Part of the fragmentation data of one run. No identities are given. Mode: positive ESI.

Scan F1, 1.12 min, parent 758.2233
strong (>30%): 73.0474 91.0580 167.0562 184.0736 225.0440 239.0951 299.0625 359.0285
medium (5-30%): 149.0453 283.0312 344.9777 429.0879 503.1086 504.1060

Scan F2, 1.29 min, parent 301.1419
strong (>30%): 301.1417
medium (5-30%): 106.0654
weak (<5%): 89.0603 91.9320 99.9091 102.0918 120.0624 173.0883

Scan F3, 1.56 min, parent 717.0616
strong (>30%): 177.0438 179.0407 181.0376 285.0477 287.0443 289.0418 340.0471 342.0443
medium (5-30%): 71.0378 88.0642 91.9316 338.0511 344.0426 395.0455

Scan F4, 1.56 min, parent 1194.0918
strong (>30%): 177.0435 179.0412 283.0501 285.0471 287.0440 336.0526 338.0507 340.0468 391.0530 446.0540 711.0681 713.0668 715.0656
medium (5-30%): 444.0591

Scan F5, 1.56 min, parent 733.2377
strong (>30%): 733.2378
medium (5-30%): 58.8886 90.0808 91.9318 391.1217

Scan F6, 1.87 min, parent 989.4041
strong (>30%): 337.0960 355.1063 513.1300 635.2396 691.2653
medium (5-30%): 98.9761 143.0020 161.0116 251.0590 373.1171 383.1018 397.1195 425.1113 453.1064

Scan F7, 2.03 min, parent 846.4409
strong (>30%): 119.0860 135.0808 415.2122
medium (5-30%): 69.0343 107.0861 281.1384
weak (<5%): 120.0892 129.0552 416.2157

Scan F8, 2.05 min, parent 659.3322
strong (>30%): 113.0351 141.0661
medium (5-30%): 95.0246 105.0705 245.1288

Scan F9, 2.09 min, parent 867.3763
strong (>30%): 453.1679
medium (5-30%): 437.1950 454.1695

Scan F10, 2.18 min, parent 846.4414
strong (>30%): 119.0859 135.0807 415.2121
medium (5-30%): 69.0343 107.0860 120.0891
weak (<5%): 129.0550 281.1387 416.2148

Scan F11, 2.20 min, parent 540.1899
strong (>30%): 59.0613
medium (5-30%): 389.3462 540.1912
weak (<5%): 60.0646 345.3194

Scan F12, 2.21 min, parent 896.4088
strong (>30%): 465.1807
medium (5-30%): 83.0499 117.0104 119.0859 135.0808 175.0156 181.0260 331.1306 377.0905 387.1934 415.2126 433.1544 466.1839
weak (<5%): 409.1196

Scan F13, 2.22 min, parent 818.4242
strong (>30%): 119.0859 135.0807 415.2120
medium (5-30%): 69.0343 107.0859 331.1302 387.1934
weak (<5%): 83.0497 91.9323 120.0892 147.0654 175.0155 281.1378 416.2145

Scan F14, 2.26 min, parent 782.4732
strong (>30%): 318.3008
medium (5-30%): 91.9302 184.0737 256.2639 319.3042
weak (<5%): 88.0764

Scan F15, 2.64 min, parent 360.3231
strong (>30%): 59.0613 129.0186
medium (5-30%): 185.0813
weak (<5%): 105.0340 163.0757

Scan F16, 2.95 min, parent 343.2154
strong (>30%): 59.0613 301.1413
medium (5-30%): 302.1444
weak (<5%): 105.0339 163.0757

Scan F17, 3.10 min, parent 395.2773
strong (>30%): 59.0613 395.2772

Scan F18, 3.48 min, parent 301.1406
strong (>30%): 301.1420
medium (5-30%): 91.9321 106.0656
weak (<5%): 62.9964 95.0984 102.0917 174.1907 225.9154 235.2122 246.2432 284.8171

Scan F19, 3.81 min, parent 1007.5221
strong (>30%): 523.2473
medium (5-30%): 91.9338 524.2446
weak (<5%): 184.0733

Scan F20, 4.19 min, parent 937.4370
strong (>30%): 91.9316 301.1412 659.2903
medium (5-30%): 104.1076 302.1470 660.2897
weak (<5%): 77.8715 117.0152 184.0736 269.8722 277.1756 300.1441 542.0471 905.0471

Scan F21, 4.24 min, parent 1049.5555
strong (>30%): 413.2670 659.2883
medium (5-30%): 91.9287 91.9335 104.1076 232.1124 301.1408 414.2712 660.2865
weak (<5%): 184.0728 416.3831 505.5404 539.7679 611.9744

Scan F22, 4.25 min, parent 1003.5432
strong (>30%): 659.2866
medium (5-30%): 91.9312 104.1078 138.1366 184.0740 352.0708 367.2473 373.2770 436.9822 660.2972

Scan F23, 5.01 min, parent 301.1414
strong (>30%): 301.1418
medium (5-30%): 91.9312 106.0657
weak (<5%): 75.9322 102.0919 117.0284 169.9628 183.0650 219.2254 295.0069

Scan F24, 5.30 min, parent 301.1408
strong (>30%): 301.1436
medium (5-30%): 91.9290 91.9345 102.0919 106.0657
weak (<5%): 105.0023 295.1363

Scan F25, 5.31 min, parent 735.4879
strong (>30%): 313.2053 331.2155
medium (5-30%): 91.9294 295.1932 314.2095 369.2310 387.2431 405.2075 607.4648 625.4730 699.5192
weak (<5%): 184.0745 332.2202

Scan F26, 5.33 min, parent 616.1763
strong (>30%): 557.1643 616.1777
medium (5-30%): 498.1512 558.1659
weak (<5%): 61.9079 91.9304 104.1077 497.1454 499.1540

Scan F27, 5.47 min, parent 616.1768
strong (>30%): 557.1640 616.1777
medium (5-30%): 498.1512 499.1506 558.1705
weak (<5%): 59.0612 91.9305 497.1425

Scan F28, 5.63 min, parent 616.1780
strong (>30%): 557.1642 616.1776
medium (5-30%): 498.1502 499.1528 558.1703
weak (<5%): 91.9319 497.1439

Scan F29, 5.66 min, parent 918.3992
strong (>30%): 521.1397 656.1708
medium (5-30%): 91.9303 184.0734 498.1525 522.1469 594.1658 638.1552 657.1750
weak (<5%): 639.1617

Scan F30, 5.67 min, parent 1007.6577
strong (>30%): 184.0735
medium (5-30%): 78.0950 86.0970 91.9282 91.9342 105.1305 125.0007 143.0841 292.8362 399.7551 637.6934

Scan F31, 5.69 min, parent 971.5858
strong (>30%): 184.0736 971.5886
medium (5-30%): 86.0971 91.9285 91.9348 693.4011
weak (<5%): 107.9559 125.0003 184.1058 259.1699 301.1808 368.9892 369.2057 529.2802

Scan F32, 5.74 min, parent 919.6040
strong (>30%): 91.9302 184.0742 521.1415 522.1432 656.1718 657.1717
medium (5-30%): 86.0972 499.3346 594.1650 595.1725 638.1554 639.1577 640.4563 658.1786

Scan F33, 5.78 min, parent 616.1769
strong (>30%): 557.1650 616.1776
medium (5-30%): 91.9303 498.1511 499.1528 558.1672
weak (<5%): 59.0612 61.9076 238.2093 497.1429

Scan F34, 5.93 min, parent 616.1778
strong (>30%): 498.1508 557.1643 616.1776
medium (5-30%): 558.1656
weak (<5%): 59.0611 80.9485 88.1126 91.9302 499.1529

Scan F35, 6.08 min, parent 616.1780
strong (>30%): 498.1503 557.1648 616.1774
medium (5-30%): 91.9301 558.1665
weak (<5%): 59.0613 61.9047 61.9077 91.9352 96.9934 105.1252 499.1516

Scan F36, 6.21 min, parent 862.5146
strong (>30%): 184.0737
medium (5-30%): 86.0970 91.9305 125.0001
weak (<5%): 60.0817 80.8857 192.9296 252.2822 433.0479 783.2254 840.8421 862.5077

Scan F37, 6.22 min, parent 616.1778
strong (>30%): 498.1512 557.1648 616.1774
medium (5-30%): 499.1531 558.1693
weak (<5%): 91.9323 155.0187 206.8806 497.1461 535.6042

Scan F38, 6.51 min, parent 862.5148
strong (>30%): 184.0737
medium (5-30%): 86.0971 125.0002 862.5125
weak (<5%): 60.0816

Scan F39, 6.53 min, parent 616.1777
strong (>30%): 557.1650 616.1777
medium (5-30%): 59.0613 498.1526 558.1719
weak (<5%): 91.9294 91.9340 191.7931 221.7780 276.8029 499.1568

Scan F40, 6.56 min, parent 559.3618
strong (>30%): 559.3610
medium (5-30%): 59.0612
weak (<5%): 80.9486 90.9770 91.9289 91.9345 368.3224 495.1907

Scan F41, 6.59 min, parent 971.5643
strong (>30%): 184.0735 971.5614
medium (5-30%): 86.0971 91.9323 125.0006

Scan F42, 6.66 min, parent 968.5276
strong (>30%): 184.0736
medium (5-30%): 86.0971 125.0001 968.5372

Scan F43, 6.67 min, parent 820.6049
strong (>30%): 184.0737
medium (5-30%): 86.0970 124.9999 802.5966

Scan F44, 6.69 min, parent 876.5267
strong (>30%): 184.0736
medium (5-30%): 86.0972 91.9304 125.0003 517.2151 876.5204

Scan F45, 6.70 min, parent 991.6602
strong (>30%): 184.0737
medium (5-30%): 86.0971 91.9304 125.0000
weak (<5%): 185.0769

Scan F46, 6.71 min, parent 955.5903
strong (>30%): 184.0737 955.5928
medium (5-30%): 86.0972 125.0003 219.1745 301.1767 369.2033 677.4025
weak (<5%): 104.1076 185.0774 443.2435 473.2540 703.4229

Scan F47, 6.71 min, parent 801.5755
strong (>30%): 341.2366 359.2473 443.2681
medium (5-30%): 323.2254 342.2403 397.2628 415.2729 444.2718
weak (<5%): 131.0018 184.0737 360.2518 663.5242 681.5305 755.5706

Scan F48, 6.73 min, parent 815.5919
strong (>30%): 341.2367 359.2469 457.2842
medium (5-30%): 86.0974 91.9315 184.0737 323.2252 342.2400 397.2637 415.2742 458.2864
weak (<5%): 149.0121 360.2520

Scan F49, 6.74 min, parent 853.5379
strong (>30%): 228.9689 246.9796 341.2363 495.2303
medium (5-30%): 131.0019 149.0121 184.0736 323.2251 359.2460 496.2345
weak (<5%): 86.0973

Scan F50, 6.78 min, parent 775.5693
strong (>30%): 151.0009 361.2802 399.2960
medium (5-30%): 91.9328 169.0118 184.0742 343.2694 362.2827 400.2982 665.5557 739.5936
weak (<5%): 86.0973 133.0351 417.3071

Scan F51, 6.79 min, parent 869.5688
strong (>30%): 184.0734 341.2367 359.2470 397.2625 511.2577
medium (5-30%): 86.0974 91.9319 323.2250 342.2410 512.2617
weak (<5%): 125.0009 477.1673 670.2524 755.0273

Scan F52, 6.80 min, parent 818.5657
strong (>30%): 341.2363 359.2473 460.2583
medium (5-30%): 91.9308 149.0127 184.0734 323.2250 342.2402 360.2492 397.2635
weak (<5%): 461.2636

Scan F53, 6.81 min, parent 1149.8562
strong (>30%): 341.2365 359.2477
medium (5-30%): 86.0972 91.9324 184.0737 323.2245 397.2627 415.2747 681.5333 755.5680 791.5457
weak (<5%): 342.2396 663.5233

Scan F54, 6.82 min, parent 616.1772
strong (>30%): 557.1642 616.1774
medium (5-30%): 498.1508 499.1554 558.1678
weak (<5%): 61.9076 91.9307

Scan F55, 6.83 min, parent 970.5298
strong (>30%): 184.0737
medium (5-30%): 86.0971 125.0002 185.0772 970.5331

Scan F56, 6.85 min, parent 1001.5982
strong (>30%): 643.2930
medium (5-30%): 86.0970 184.0735 644.2952
weak (<5%): 91.9298 125.0002 259.1694

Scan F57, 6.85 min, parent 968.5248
strong (>30%): 184.0736
medium (5-30%): 86.0971 125.0001 968.5304
weak (<5%): 185.0774

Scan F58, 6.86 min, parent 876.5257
strong (>30%): 184.0735
medium (5-30%): 86.0970 125.0002 517.2115 876.5264
weak (<5%): 91.9344

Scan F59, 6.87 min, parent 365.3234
strong (>30%): 365.3241
medium (5-30%): 99.0634
weak (<5%): 63.0425 81.0528 91.9322 101.9981 252.9899 291.2862 336.0782 347.3153

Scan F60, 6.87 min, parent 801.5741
strong (>30%): 341.2365 359.2471 443.2679
medium (5-30%): 323.2254 342.2404 397.2636 415.2729 444.2708
weak (<5%): 149.0124 360.2503 663.5247 681.5319 755.5730

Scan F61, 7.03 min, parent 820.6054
strong (>30%): 184.0737
medium (5-30%): 86.0972 125.0000
weak (<5%): 91.9303 462.5071 653.1762 802.5905

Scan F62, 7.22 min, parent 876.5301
strong (>30%): 91.9300 184.0735
medium (5-30%): 86.0974 125.0004 876.5320
weak (<5%): 184.0481 255.1165 409.2578 472.8475 596.1965

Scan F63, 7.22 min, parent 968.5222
strong (>30%): 184.0737
medium (5-30%): 86.0971 91.9319 125.0001
weak (<5%): 185.0775 968.5099

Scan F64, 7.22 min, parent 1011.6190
strong (>30%): 184.0736 219.1748 1011.6179
medium (5-30%): 86.0973 91.9282 91.9345
weak (<5%): 410.8676

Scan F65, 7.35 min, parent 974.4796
strong (>30%): 184.0737
medium (5-30%): 86.0971 91.9339 125.0004

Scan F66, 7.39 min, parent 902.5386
strong (>30%): 184.0736
medium (5-30%): 86.0970 91.9306 125.0001 902.5300
weak (<5%): 421.3539 896.0871

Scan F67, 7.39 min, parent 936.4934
strong (>30%): 184.0735
medium (5-30%): 86.0970 91.9305 125.0001 544.2133 936.4879
weak (<5%): 86.0925 104.1073 167.8546 195.1259 220.8634 637.6830

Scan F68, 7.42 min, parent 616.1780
strong (>30%): 557.1641 616.1773
medium (5-30%): 59.0616 375.0164 498.1513 558.1702
weak (<5%): 73.0727

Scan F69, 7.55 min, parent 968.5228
strong (>30%): 184.0737
medium (5-30%): 86.0971 91.9313 125.0004 968.5273

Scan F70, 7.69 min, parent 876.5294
strong (>30%): 184.0736
medium (5-30%): 86.0971 125.0002 876.5276

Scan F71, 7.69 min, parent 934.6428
strong (>30%): 83.0498 107.0496 163.1117 184.0737 219.1742 259.1698 260.1731 415.1756 471.2388 527.3015 693.3596 749.4254
medium (5-30%): 149.0600 731.4204

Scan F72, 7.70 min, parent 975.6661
strong (>30%): 184.0736
medium (5-30%): 86.0970 91.9319 125.0002

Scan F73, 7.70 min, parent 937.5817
strong (>30%): 184.0736 937.5841
medium (5-30%): 86.0973 91.9338 125.0003 163.1119 219.1746 259.1684
weak (<5%): 91.9287 185.0773 203.1073 415.1769

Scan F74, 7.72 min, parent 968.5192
strong (>30%): 184.0736
medium (5-30%): 86.0971 91.9341 125.0002 968.5285
weak (<5%): 91.9277

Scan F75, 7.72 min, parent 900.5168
strong (>30%): 184.0736
medium (5-30%): 86.0970 91.9279 91.9334 125.0001 146.9815 611.4673 643.4949 644.4950 853.8423 900.5141
weak (<5%): 454.1931 831.8721 877.6949

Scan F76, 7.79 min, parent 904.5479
strong (>30%): 184.0735
medium (5-30%): 86.0972 91.9276 91.9339 125.0001 904.5414
weak (<5%): 185.0770

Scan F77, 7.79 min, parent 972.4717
strong (>30%): 184.0735
medium (5-30%): 86.0971 91.9320 125.0003

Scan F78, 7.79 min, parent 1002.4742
strong (>30%): 184.0735
medium (5-30%): 86.0971 125.0001 1002.4724
weak (<5%): 84.9120 91.9300 104.1071 224.8863 256.7958 277.8417 286.2848 313.0396 643.4464

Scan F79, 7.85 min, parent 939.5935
strong (>30%): 939.5960
medium (5-30%): 184.0736 219.1745
weak (<5%): 86.0971 91.9279 91.9341 124.9999 163.1118 203.1431 220.1780 301.1790 661.4060 662.4014

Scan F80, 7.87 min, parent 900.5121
strong (>30%): 86.0971 184.0735 643.4911 900.5143
medium (5-30%): 91.9287 91.9345 125.0002 146.9820 373.4603 644.4936 841.4532
weak (<5%): 227.1153 366.7859 413.3975

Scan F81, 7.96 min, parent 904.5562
strong (>30%): 184.0737
medium (5-30%): 86.0972 125.0003 185.0766 904.5546

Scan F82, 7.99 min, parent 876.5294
strong (>30%): 184.0736
medium (5-30%): 86.0971 125.0001 876.5284

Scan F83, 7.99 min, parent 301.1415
strong (>30%): 301.1418
medium (5-30%): 106.0654
weak (<5%): 59.0613 65.9465 70.8881 91.9300 102.0919 110.0083 115.8744 123.1163 164.9207 179.2150 218.9173 259.2715

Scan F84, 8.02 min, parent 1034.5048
strong (>30%): 86.0971 184.0737
medium (5-30%): 125.0006 185.0767 1034.4991
weak (<5%): 826.0828 887.1215

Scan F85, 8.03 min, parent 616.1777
strong (>30%): 557.1660 616.1779
medium (5-30%): 269.3213 410.9372 498.1512 545.1118
weak (<5%): 52.9554 88.9827 91.9335

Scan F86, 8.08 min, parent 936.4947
strong (>30%): 184.0738
medium (5-30%): 86.0972 125.0002 936.4958
weak (<5%): 915.7120

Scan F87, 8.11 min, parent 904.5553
strong (>30%): 184.0737
medium (5-30%): 86.0971 125.0000 185.0778 904.5647

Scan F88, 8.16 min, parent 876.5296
strong (>30%): 184.0736
medium (5-30%): 86.0971 125.0002 876.5278

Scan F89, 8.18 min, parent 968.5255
strong (>30%): 184.0736
medium (5-30%): 86.0972 91.9296 124.9999 968.5254

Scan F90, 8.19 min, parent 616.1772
strong (>30%): 557.1628 616.1780
medium (5-30%): 55.8923 91.9296 91.9346 188.7724 321.2669 487.4064 498.1535

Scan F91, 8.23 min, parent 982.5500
strong (>30%): 184.0737
medium (5-30%): 86.0972 125.0001 982.5471
weak (<5%): 185.0781

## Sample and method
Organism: Homo sapiens
MS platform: Q-Exactive
Preparation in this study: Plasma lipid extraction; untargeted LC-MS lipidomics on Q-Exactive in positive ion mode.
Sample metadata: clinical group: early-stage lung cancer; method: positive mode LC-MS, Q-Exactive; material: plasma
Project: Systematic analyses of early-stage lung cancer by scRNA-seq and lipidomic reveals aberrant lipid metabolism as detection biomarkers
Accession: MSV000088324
